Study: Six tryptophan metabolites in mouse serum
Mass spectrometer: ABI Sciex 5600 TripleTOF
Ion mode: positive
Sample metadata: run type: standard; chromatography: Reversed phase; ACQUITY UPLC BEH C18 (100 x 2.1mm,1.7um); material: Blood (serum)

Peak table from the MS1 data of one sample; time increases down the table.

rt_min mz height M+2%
14.63 796.579 1.9e3 -
14.63 436.781 1.7e3 -
14.63 922.312 1.6e3 -
14.63 748.606 1.3e3 -
14.68 798.599 5.0e3 -
14.68 823.622 3.0e3 -
14.68 772.625 3.0e3 -
14.68 909.509 2.2e3 -
14.68 735.578 2.1e3 -
14.68 831.943 2.1e3 -
14.68 446.266 2.0e3 -
14.68 829.559 1.9e3 -
14.68 793.552 1.2e3 -
14.72 818.597 2.3e3 -
14.72 773.642 2.2e3 -
14.72 813.674 2.0e3 -
14.72 817.051 2.0e3 -
14.72 770.606 1.8e3 -
14.72 806.075 1.7e3 -
14.72 424.777 1.4e3 -
14.72 829.578 1.1e3 -
14.76 768.560 7.2e3 -
14.76 819.584 2.3e3 -
14.76 796.571 2.2e3 -
14.76 284.295 2.0e3 -
14.81 800.613 3.3e3 -
14.81 413.278 2.9e3 -
14.81 479.338 2.0e3 -
14.81 784.084 1.9e3 -
14.81 813.688 1.6e3 -
14.81 434.771 1.1e3 -
14.85 822.634 2.9e3 -
14.85 848.614 2.6e3 -
14.85 802.053 2.0e3 -
14.85 843.981 2.0e3 -
14.85 339.163 1.6e3 -
14.85 844.517 1.3e3 -
14.85 435.771 1.2e3 -
14.85 748.615 1.2e3 -
14.85 730.577 1.2e3 -
14.89 660.303 2.5e3 -
14.89 877.571 2.4e3 -
14.89 892.879 1.9e3 -
14.89 827.051 1.4e3 -
14.89 816.824 1.4e3 -
14.89 840.063 1.4e3 -
14.89 825.619 1.3e3 -
14.89 745.549 1.1e3 -
14.94 784.111 3.4e3 -
14.94 770.594 2.0e3 -
14.94 748.579 1.1e3 -
14.98 869.767 7.8e3 -
14.98 753.559 1.9e3 -
14.98 835.674 1.7e3 -
14.98 424.779 1.7e3 -
14.98 423.763 1.4e3 -
15.02 821.597 3.3e3 -
15.02 773.629 3.2e3 -
15.02 810.098 1.8e3 -
15.02 801.674 1.5e3 -
15.02 404.789 1.2e3 -
15.02 795.611 1.0e3 -
15.07 785.645 4.4e3 -
15.07 809.080 3.6e3 -
15.07 816.065 3.1e3 -
15.07 908.501 2.0e3 -
15.07 828.569 1.8e3 -
15.07 802.609 1.2e3 -
15.11 824.609 2.6e3 -
15.11 833.083 2.5e3 -
15.11 759.637 2.4e3 -
15.11 786.104 2.4e3 -
15.11 876.573 2.1e3 -
15.11 851.554 1.3e3 -
15.15 870.547 2.2e3 -
15.15 838.553 2.2e3 -
15.15 803.552 2.1e3 -
15.15 758.163 2.0e3 -
15.15 806.068 1.9e3 -
15.20 784.097 3.6e3 -
15.20 802.054 2.8e3 -
15.20 423.266 2.3e3 -
15.20 745.564 1.9e3 -
15.20 820.570 1.4e3 -
15.20 822.084 1.3e3 -
15.20 391.290 1.1e3 -
15.24 752.556 2.8e3 -
15.24 894.993 2.3e3 -
15.24 627.535 1.8e3 -
15.24 850.559 1.5e3 -
15.24 405.291 1.3e3 -
15.28 871.870 2.6e3 -
15.28 228.198 1.4e3 -
15.28 436.774 1.3e3 -
15.33 795.741 4.0e3 -
15.33 785.095 3.5e3 -
15.33 821.610 3.4e3 -
15.33 813.668 2.5e3 -
15.33 810.090 1.9e3 -
15.33 759.571 1.8e3 -
15.33 840.060 1.3e3 -
15.37 838.564 1.8e3 -
15.37 771.570 1.7e3 -
15.37 353.156 1.2e3 -
15.37 888.514 1.1e3 -
15.37 819.592 1.1e3 -
15.41 792.553 3.0e3 -
15.41 801.622 2.0e3 -
15.41 748.595 1.9e3 -
15.41 730.579 1.2e3 -
15.45 784.106 3.5e3 -
15.45 833.643 1.8e3 -
15.45 773.647 1.4e3 -
15.50 768.568 7.5e3 -
15.50 799.669 3.9e3 -
15.50 422.763 3.7e3 -
15.50 769.586 2.9e3 -
15.50 824.623 2.8e3 -
15.50 745.558 1.9e3 -
15.50 825.559 1.5e3 -
15.50 827.057 1.3e3 -
15.50 798.534 1.3e3 -
15.50 817.066 1.1e3 -
15.54 746.604 7.9e3 -
15.54 858.594 3.7e3 -
15.54 778.570 3.0e3 -
15.54 339.160 1.1e3 -
15.58 806.072 3.1e3 -
15.58 816.564 2.4e3 -
15.58 888.523 2.2e3 -
15.58 807.578 1.0e3 -
15.63 860.618 3.2e3 -
15.63 758.572 2.3e3 -
15.63 796.065 1.3e3 -
15.63 821.588 1.2e3 -
15.67 787.676 3.5e3 -
15.67 909.503 2.2e3 -
15.67 790.532 1.5e3 -
15.67 772.578 1.5e3 -
15.67 435.268 1.4e3 -
15.67 452.393 1.3e3 -
15.67 441.210 1.2e3 -
15.67 661.315 1.0e3 -
15.71 385.292 2.0e3 -
15.76 429.317 4.8e3 -
15.76 785.085 3.9e3 -
15.76 754.573 2.5e3 -
15.76 818.591 2.4e3 -
15.76 798.097 2.3e3 -
15.76 859.592 2.0e3 -
15.76 784.082 2.0e3 -
15.76 759.623 2.0e3 -
15.76 840.063 1.9e3 -
15.76 786.708 1.6e3 -
15.76 825.620 1.6e3 -
15.76 759.163 1.5e3 -
15.76 420.267 1.1e3 -
15.80 822.636 3.0e3 -
15.80 770.561 1.5e3 -
15.80 406.334 1.4e3 -
15.84 785.658 4.3e3 -
15.84 820.618 4.1e3 -
15.84 843.464 1.8e3 -
15.84 838.557 1.8e3 -
15.84 795.608 1.7e3 -
15.84 816.628 1.6e3 -
15.84 341.178 1.4e3 -
15.89 795.575 2.7e3 -
15.89 824.623 2.3e3 -
15.89 124.964 1.8e3 -
15.89 816.070 1.8e3 -
15.89 824.550 1.4e3 -
15.89 577.516 1.2e3 -
15.89 894.991 1.2e3 -
15.89 839.637 1.1e3 -
15.89 816.827 1.1e3 -
15.93 827.560 2.8e3 -
15.93 745.552 2.2e3 -
15.93 760.649 2.0e3 -
15.93 776.602 1.6e3 -
15.93 833.659 1.3e3 -
15.97 777.554 2.1e3 -
15.97 803.059 2.0e3 -
15.97 848.610 2.0e3 -
15.97 748.591 1.7e3 -
15.97 828.072 1.6e3 -
15.97 897.111 1.3e3 -
15.97 730.586 1.1e3 -
16.02 820.880 1.1e3 -
16.02 791.620 1.1e3 -
16.06 788.548 2.4e3 -
16.06 407.256 1.1e3 -
16.06 877.564 1.1e3 -
16.10 478.328 5.3e3 -
16.10 775.603 3.0e3 -
16.10 796.575 1.6e3 -
16.10 814.057 1.4e3 -
16.10 810.079 1.4e3 -
16.10 790.041 1.2e3 -
16.15 771.584 2.9e3 -
16.15 779.576 1.8e3 -
16.15 800.681 1.3e3 -
16.15 859.599 1.3e3 -
16.15 753.557 1.2e3 -
16.15 786.075 1.2e3 -
16.15 425.781 1.1e3 -
16.19 785.088 2.9e3 -
16.19 818.595 2.3e3 -
16.19 797.587 1.9e3 -
16.19 805.565 1.8e3 -
16.19 804.052 1.3e3 -
16.19 404.789 1.1e3 -
16.23 788.535 2.3e3 -
16.23 882.500 1.3e3 -
16.23 822.090 1.2e3 -
16.23 577.521 1.1e3 -
16.27 785.579 3.0e3 -
16.27 788.665 1.4e3 -
16.27 340.185 1.3e3 -
16.27 436.775 1.3e3 -
16.27 839.634 1.2e3 -
16.27 338.168 1.1e3 -
16.32 778.577 1.9e3 -
16.36 339.181 3.4e3 -
16.36 790.604 3.4e3 -
16.36 759.624 2.9e3 -
16.36 793.550 2.3e3 -
16.36 789.540 2.0e3 -
16.36 822.584 1.7e3 -
16.36 876.582 1.5e3 -
16.40 776.557 3.3e3 -
16.40 800.668 2.0e3 -
16.40 443.335 1.4e3 -
16.40 441.211 1.4e3 -
16.40 802.627 1.1e3 -
16.45 770.592 3.3e3 -
16.45 795.569 2.4e3 -
16.45 828.578 2.1e3 -
16.45 920.206 1.9e3 -
16.45 858.600 1.8e3 -
16.45 825.552 1.3e3 -
16.49 761.587 7.2e5 -
16.49 760.662 4.6e3 -
16.49 784.098 3.2e3 -
16.49 842.967 1.9e3 -
16.49 794.585 1.9e3 -
16.49 864.517 1.3e3 -
16.49 413.775 1.1e3 -
16.53 769.585 3.3e3 -
16.53 397.333 2.3e3 -
16.53 479.334 1.9e3 -
16.53 799.602 1.7e3 -
16.53 803.564 1.2e3 -
16.53 844.508 1.1e3 -
16.58 821.624 3.5e3 -
16.58 399.769 2.5e3 -
16.58 908.504 2.3e3 -
16.58 883.494 2.1e3 -
16.58 819.571 2.1e3 -
16.58 826.561 1.9e3 -
16.58 838.565 1.6e3 -
16.58 791.612 1.5e3 -
16.58 319.161 1.4e3 -
16.62 768.561 9.4e3 -
16.62 770.562 2.1e3 -
16.62 748.608 1.7e3 -
16.62 793.062 1.5e3 -
16.62 844.518 1.5e3 -
16.62 866.534 1.4e3 -
16.66 795.578 3.1e3 -
16.66 839.625 1.6e3 -
16.66 408.758 1.4e3 -
16.66 800.554 1.3e3 -
16.66 772.074 1.3e3 -
16.66 397.835 1.3e3 -
16.66 776.609 1.3e3 -
16.66 811.103 1.3e3 -
16.66 423.758 1.2e3 -
16.71 762.590 1.3e5 -
16.71 812.667 6.7e3 -
16.71 780.588 1.9e3 -
16.71 827.050 1.4e3 -
16.71 819.595 1.3e3 -
16.71 850.563 1.3e3 -
16.75 764.597 2.8e3 -
16.75 789.553 1.6e3 -
16.75 575.408 1.5e3 -
16.79 487.359 3.4e3 -
16.79 801.552 2.6e3 -
16.79 794.603 2.4e3 -
16.79 355.281 2.2e3 -
16.79 413.282 2.2e3 -
16.79 422.381 1.6e3 -
16.79 409.758 1.5e3 -
16.79 786.086 1.3e3 -
16.79 835.547 1.1e3 -
16.79 783.061 1.1e3 -
16.84 803.051 2.0e3 -
16.84 788.551 1.6e3 -
16.84 859.593 1.5e3 -
16.84 730.573 1.4e3 -
16.84 400.312 1.3e3 -
16.84 748.580 1.3e3 -
16.88 782.565 2.8e4 -
16.88 443.334 6.5e3 -
16.88 822.631 3.2e3 -
16.88 777.561 2.4e3 -
16.88 479.332 2.2e3 -
16.88 920.206 1.9e3 -
16.88 309.132 1.7e3 -
16.88 824.545 1.4e3 -
16.88 526.430 1.4e3 -
16.88 384.324 1.4e3 -
16.88 863.513 1.0e3 -
16.92 842.403 4.1e3 -
16.92 784.106 2.9e3 -
16.92 840.520 2.2e3 -
16.92 798.089 1.8e3 -
16.92 341.177 1.3e3 -
16.92 359.315 1.3e3 -
16.92 465.378 1.2e3 -
16.97 399.308 4.4e3 -
16.97 758.564 2.4e3 -
16.97 816.063 2.4e3 -
16.97 813.674 2.1e3 -
16.97 833.644 2.0e3 -
16.97 482.405 1.9e3 -
16.97 394.354 1.9e3 -
16.97 488.361 1.3e3 -
16.97 795.606 1.1e3 -
17.01 780.576 2.2e3 -
17.01 829.073 1.2e3 -
17.01 790.541 1.1e3 -
17.05 811.667 1.3e4 -
17.05 763.593 1.2e4 -
17.05 256.264 2.7e3 -
17.05 897.109 2.1e3 -
17.05 827.570 1.9e3 -
17.05 789.047 1.9e3 -
17.05 860.604 1.6e3 -
17.05 834.665 1.4e3 -
17.05 758.139 1.3e3 -
17.05 862.513 1.2e3 -
17.05 774.661 1.0e3 -
17.10 760.584 4.4e5 -
17.10 797.078 1.6e3 -
17.10 816.574 1.4e3 -
17.10 921.261 1.1e3 -
17.14 783.569 1.5e4 -
17.14 627.533 1.6e3 -
17.14 577.517 1.4e3 -
17.14 785.076 1.3e3 -
17.14 184.073 1.1e3 -
17.18 784.084 2.8e3 -
17.18 826.615 1.5e3 -
17.18 406.341 1.5e3 -
17.18 783.070 1.4e3 -
17.18 888.523 1.4e3 -
17.22 794.560 1.6e3 -
17.27 792.554 4.3e3 -
17.27 801.545 2.4e3 -
17.27 882.492 1.7e3 -
17.27 603.533 1.6e3 -
17.27 420.762 1.5e3 -
17.27 802.616 1.5e3 -
17.27 407.755 1.3e3 -
17.27 864.512 1.1e3 -
17.31 400.273 1.9e3 -
17.31 734.564 1.9e3 -
17.31 446.762 1.1e3 -
17.31 824.550 1.0e3 -
17.35 821.619 3.1e3 -
17.35 813.671 2.8e3 -
17.35 798.632 2.0e3 -
17.35 828.581 1.1e3 -
17.40 744.552 4.1e3 -
17.40 752.553 2.4e3 -
17.40 818.590 2.4e3 -
17.40 859.600 1.9e3 -
17.40 759.175 1.8e3 -
17.40 816.560 1.7e3 -
17.40 397.185 1.7e3 -
17.40 800.568 1.3e3 -
17.40 126.961 1.2e3 -
17.40 766.539 1.1e3 -
17.40 423.765 1.1e3 -
17.40 434.770 1.0e3 -
17.44 747.608 4.2e3 -
17.44 778.572 3.5e3 -
17.44 752.558 2.0e3 -
17.44 820.884 1.9e3 -
17.44 793.065 1.7e3 -
17.44 803.546 1.7e3 -
17.44 776.600 1.7e3 -
17.44 780.588 1.6e3 -
17.48 759.638 2.3e3 -
17.48 786.674 2.2e3 -
17.48 820.074 1.4e3 -
17.48 409.255 1.3e3 -
17.48 353.156 1.2e3 -
